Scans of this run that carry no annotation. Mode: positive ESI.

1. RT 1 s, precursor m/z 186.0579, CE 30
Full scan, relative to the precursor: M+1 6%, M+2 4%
strong (>30%): 186.0583
medium (5-30%): 106.0653
weak (<5%): 168.0479 93.0574

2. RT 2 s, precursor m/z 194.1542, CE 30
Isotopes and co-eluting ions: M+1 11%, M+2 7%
strong (>30%): 194.1542
weak (<5%): 135.0442 104.0706 98.0602

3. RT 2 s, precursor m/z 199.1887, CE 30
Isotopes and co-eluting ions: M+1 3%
strong (>30%): 199.1889
weak (<5%): 80.9482 74.0964

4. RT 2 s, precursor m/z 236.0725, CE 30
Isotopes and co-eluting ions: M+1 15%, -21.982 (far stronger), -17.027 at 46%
strong (>30%): 219.0480 104.0708
medium (5-30%): 236.0722 217.9199 171.1199 141.0002 135.0835 133.1042
weak (<5%): 172.9838 143.0895 129.0289 90.9773

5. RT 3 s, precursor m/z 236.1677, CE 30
strong (>30%): 236.1676 219.0477 104.0708
medium (5-30%): 219.2536 171.1205 141.0011 135.0836 133.1048
weak (<5%): 230.8809 218.1561

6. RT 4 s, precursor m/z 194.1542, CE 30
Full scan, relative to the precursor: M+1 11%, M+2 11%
strong (>30%): 194.1541
weak (<5%): 135.0441 129.0732 104.0707 98.0605

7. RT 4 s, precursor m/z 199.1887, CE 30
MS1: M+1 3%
strong (>30%): 199.1889
weak (<5%): 80.9479 74.0965

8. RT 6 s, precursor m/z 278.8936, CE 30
strong (>30%): 149.0235
medium (5-30%): 80.9480

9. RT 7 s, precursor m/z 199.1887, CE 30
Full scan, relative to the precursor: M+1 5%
strong (>30%): 199.1890
weak (<5%): 100.0755 80.9481 74.0967

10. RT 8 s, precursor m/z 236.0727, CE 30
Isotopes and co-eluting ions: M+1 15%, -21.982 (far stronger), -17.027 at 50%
strong (>30%): 219.0479 104.0708
medium (5-30%): 236.0709 215.7562 171.1203 141.0009 135.0833 133.1039

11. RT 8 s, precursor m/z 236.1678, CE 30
strong (>30%): 236.1678 219.0484 104.0708
medium (5-30%): 171.1198 141.0009 135.0837 133.1047
weak (<5%): 230.8838 75.9016

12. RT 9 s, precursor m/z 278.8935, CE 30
strong (>30%): 149.0236
medium (5-30%): 80.9480
weak (<5%): 205.0863

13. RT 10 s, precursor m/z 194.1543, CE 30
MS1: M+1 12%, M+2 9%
strong (>30%): 194.1542
weak (<5%): 135.0442 104.0706 98.0603

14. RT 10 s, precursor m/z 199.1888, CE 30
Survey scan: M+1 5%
strong (>30%): 199.1889
weak (<5%): 100.0757 80.9479 74.0965

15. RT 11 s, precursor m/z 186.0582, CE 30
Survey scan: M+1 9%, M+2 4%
strong (>30%): 186.0584
medium (5-30%): 106.0653
weak (<5%): 168.0477 93.0574 84.9598

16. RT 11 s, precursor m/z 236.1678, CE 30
strong (>30%): 236.1683 219.0480 104.0708
medium (5-30%): 171.1197 141.0006 133.1040
weak (<5%): 143.0884 135.0831 95.0497 90.9767

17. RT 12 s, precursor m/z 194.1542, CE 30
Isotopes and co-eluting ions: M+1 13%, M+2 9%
strong (>30%): 194.1542
weak (<5%): 135.0443 104.0705 98.0601

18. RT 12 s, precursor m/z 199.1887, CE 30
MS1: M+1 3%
strong (>30%): 199.1889
weak (<5%): 80.9479 74.0966

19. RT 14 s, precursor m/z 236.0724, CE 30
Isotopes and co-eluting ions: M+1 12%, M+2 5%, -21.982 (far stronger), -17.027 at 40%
strong (>30%): 219.0473 104.0708
medium (5-30%): 236.0724 215.7564 171.1209 141.0009 135.0836 133.1048
weak (<5%): 230.8822 184.7829 143.0890 90.9772

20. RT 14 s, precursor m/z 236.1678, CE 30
strong (>30%): 236.1676 219.0482 104.0708
medium (5-30%): 171.1202 141.0009 135.0835 133.1045
weak (<5%): 162.9709 137.8270 105.0734

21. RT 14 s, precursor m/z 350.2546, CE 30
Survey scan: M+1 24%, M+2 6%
strong (>30%): 171.1201 133.1044
medium (5-30%): 350.2549 218.1572 143.0891 135.0840 105.0730
weak (<5%): 115.0940 109.0317 90.9762 80.9479

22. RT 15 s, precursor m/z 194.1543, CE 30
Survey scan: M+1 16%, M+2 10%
strong (>30%): 194.1542
medium (5-30%): 135.0441
weak (<5%): 104.0706 98.0602

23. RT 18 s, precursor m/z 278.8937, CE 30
strong (>30%): 149.0236
medium (5-30%): 80.9480
weak (<5%): 205.0862

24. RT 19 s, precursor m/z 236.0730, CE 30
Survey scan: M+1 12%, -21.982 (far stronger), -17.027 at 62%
strong (>30%): 219.0480 104.0708
medium (5-30%): 236.0718 171.1201 141.0003 135.0833 133.1040
weak (<5%): 217.9487 201.1812 163.1589 143.0886

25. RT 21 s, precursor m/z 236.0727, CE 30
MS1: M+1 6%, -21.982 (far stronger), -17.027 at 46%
strong (>30%): 219.0479 104.0709
medium (5-30%): 236.0728 171.1205 141.0006 133.1047
weak (<5%): 217.9712 217.9511 169.0200 135.0840 105.0727 95.0498 72.9918

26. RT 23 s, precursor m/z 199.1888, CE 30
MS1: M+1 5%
strong (>30%): 199.1890
weak (<5%): 74.0966

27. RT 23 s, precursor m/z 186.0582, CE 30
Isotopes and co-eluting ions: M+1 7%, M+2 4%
strong (>30%): 186.0583
medium (5-30%): 106.0653
weak (<5%): 168.0479 93.0575

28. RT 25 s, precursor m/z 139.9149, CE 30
strong (>30%): 75.0267

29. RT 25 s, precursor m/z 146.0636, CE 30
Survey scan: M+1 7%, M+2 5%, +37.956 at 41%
strong (>30%): 146.0616 101.0421
medium (5-30%): 129.0365 98.0600 87.0265 82.0651
weak (<5%): 70.0654

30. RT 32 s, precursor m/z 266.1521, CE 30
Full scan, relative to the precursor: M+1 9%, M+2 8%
strong (>30%): 266.1503 249.1480 129.0727
medium (5-30%): 248.1356 231.1369 220.1395 219.9839 203.1435

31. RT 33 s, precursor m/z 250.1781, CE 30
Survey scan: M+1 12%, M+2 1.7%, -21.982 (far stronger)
strong (>30%): 250.1781
weak (<5%): 214.9166

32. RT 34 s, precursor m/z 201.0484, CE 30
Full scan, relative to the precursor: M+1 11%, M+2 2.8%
strong (>30%): 201.0484
weak (<5%): 201.0918 201.0833 201.0036

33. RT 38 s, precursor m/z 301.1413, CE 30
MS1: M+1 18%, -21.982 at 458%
strong (>30%): 301.1437
weak (<5%): 219.2911 106.0653

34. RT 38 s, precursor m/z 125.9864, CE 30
strong (>30%): 84.9599
medium (5-30%): 102.9705
weak (<5%): 91.3558

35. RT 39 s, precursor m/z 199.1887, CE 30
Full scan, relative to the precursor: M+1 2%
strong (>30%): 199.1889
weak (<5%): 157.1009 143.0853 84.9599 74.0965

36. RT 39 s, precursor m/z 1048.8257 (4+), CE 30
strong (>30%): 1393.2946 1392.7924 1238.2062 1237.7096 1103.6182 1103.1206 1030.0875 929.2050 928.8739 867.3743 866.3715 360.1222 211.1444 183.1495 120.0809 86.0966 72.0809 70.0653

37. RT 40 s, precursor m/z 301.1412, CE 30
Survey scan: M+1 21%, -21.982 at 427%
strong (>30%): 301.1437
weak (<5%): 285.9652 229.0460 221.1940 202.0285 158.1415 113.0587 106.0652

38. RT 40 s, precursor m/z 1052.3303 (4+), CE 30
strong (>30%): 1392.7952 1238.7115 1238.2166 1237.7072 1153.1599 1103.6079 929.2072 928.8806 881.3787 880.3831 374.1360 211.1440 190.0537 183.1497 120.0811 86.0967 72.0810 70.0654

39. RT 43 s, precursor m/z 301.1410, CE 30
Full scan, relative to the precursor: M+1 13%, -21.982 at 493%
strong (>30%): 301.1440
weak (<5%): 283.1351 256.2308 240.2336 219.2627 120.1624 106.0653 82.9448

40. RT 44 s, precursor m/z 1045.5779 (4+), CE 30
strong (>30%): 1393.2972 1392.8016 1238.7007 1238.2153 1153.1567 1110.2996 1103.6234 1030.0863 928.8685 851.3832 850.3795 344.1288 211.1444 183.1491 120.0809 86.0966 72.0809 70.0654

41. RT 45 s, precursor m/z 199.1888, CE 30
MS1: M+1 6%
strong (>30%): 199.1891
weak (<5%): 84.9600 74.0968

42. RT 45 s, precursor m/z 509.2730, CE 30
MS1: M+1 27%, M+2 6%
strong (>30%): 509.2729
weak (<5%): 127.3123

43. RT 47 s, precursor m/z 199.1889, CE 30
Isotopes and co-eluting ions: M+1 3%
strong (>30%): 199.1888
weak (<5%): 84.9597 74.0965

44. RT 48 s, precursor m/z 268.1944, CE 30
strong (>30%): 268.1926 211.1233
medium (5-30%): 253.1700 184.0956 183.0922

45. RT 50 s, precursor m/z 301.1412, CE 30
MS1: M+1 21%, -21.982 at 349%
strong (>30%): 301.1438
weak (<5%): 269.1288 223.0757 216.0264 209.0607 191.1428 173.1333 161.0965 106.0653 97.8815 88.8922 81.9779 72.0232

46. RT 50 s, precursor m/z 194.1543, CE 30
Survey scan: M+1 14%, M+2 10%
strong (>30%): 194.1542
medium (5-30%): 135.0442
weak (<5%): 104.0707 98.0600

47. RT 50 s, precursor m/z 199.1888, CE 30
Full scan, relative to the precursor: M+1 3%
strong (>30%): 199.1890
weak (<5%): 84.9598 74.0967

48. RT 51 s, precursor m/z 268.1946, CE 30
strong (>30%): 268.1923 211.1233
medium (5-30%): 253.1700 184.0948 183.0913

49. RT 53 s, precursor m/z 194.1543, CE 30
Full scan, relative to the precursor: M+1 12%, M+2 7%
strong (>30%): 194.1541
weak (<5%): 135.0443 104.0708 98.0599

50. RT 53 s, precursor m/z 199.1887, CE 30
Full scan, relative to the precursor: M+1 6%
strong (>30%): 199.1889
weak (<5%): 100.0761 84.9598 74.0964

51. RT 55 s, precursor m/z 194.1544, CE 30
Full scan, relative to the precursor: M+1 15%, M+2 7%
strong (>30%): 194.1543
weak (<5%): 135.0442 104.0707 98.0600

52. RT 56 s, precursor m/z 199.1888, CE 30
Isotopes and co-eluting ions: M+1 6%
strong (>30%): 199.1890
weak (<5%): 84.9598 74.0965

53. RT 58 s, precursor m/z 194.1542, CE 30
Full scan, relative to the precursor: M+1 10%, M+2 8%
strong (>30%): 194.1542
weak (<5%): 135.0442 104.0706 98.0602

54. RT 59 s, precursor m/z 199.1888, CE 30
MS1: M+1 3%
strong (>30%): 199.1889
weak (<5%): 100.0757 84.9597 74.0965

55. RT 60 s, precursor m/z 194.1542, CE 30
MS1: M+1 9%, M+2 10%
strong (>30%): 194.1541
weak (<5%): 135.0440 104.0706 98.0601

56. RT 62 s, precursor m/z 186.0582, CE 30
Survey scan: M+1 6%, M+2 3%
strong (>30%): 186.0583
medium (5-30%): 106.0653
weak (<5%): 168.0477 93.0574 84.9597

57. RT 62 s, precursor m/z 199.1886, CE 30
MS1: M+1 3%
strong (>30%): 199.1889
weak (<5%): 84.9598 74.0966

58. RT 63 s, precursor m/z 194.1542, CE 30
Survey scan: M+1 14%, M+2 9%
strong (>30%): 194.1541
weak (<5%): 135.0442 104.0710 98.0600

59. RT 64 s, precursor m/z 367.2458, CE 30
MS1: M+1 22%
strong (>30%): 367.2458
weak (<5%): 219.2478 172.2182 80.9481

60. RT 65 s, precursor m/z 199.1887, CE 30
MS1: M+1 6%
strong (>30%): 199.1889
weak (<5%): 84.9598 74.0965

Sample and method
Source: Arabidopsis thaliana
MS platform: Thermo Q Exactive HF hybrid Orbitrap
Sample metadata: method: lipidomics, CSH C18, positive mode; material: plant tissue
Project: Arabidopsis Nit1 knockout metabolomics
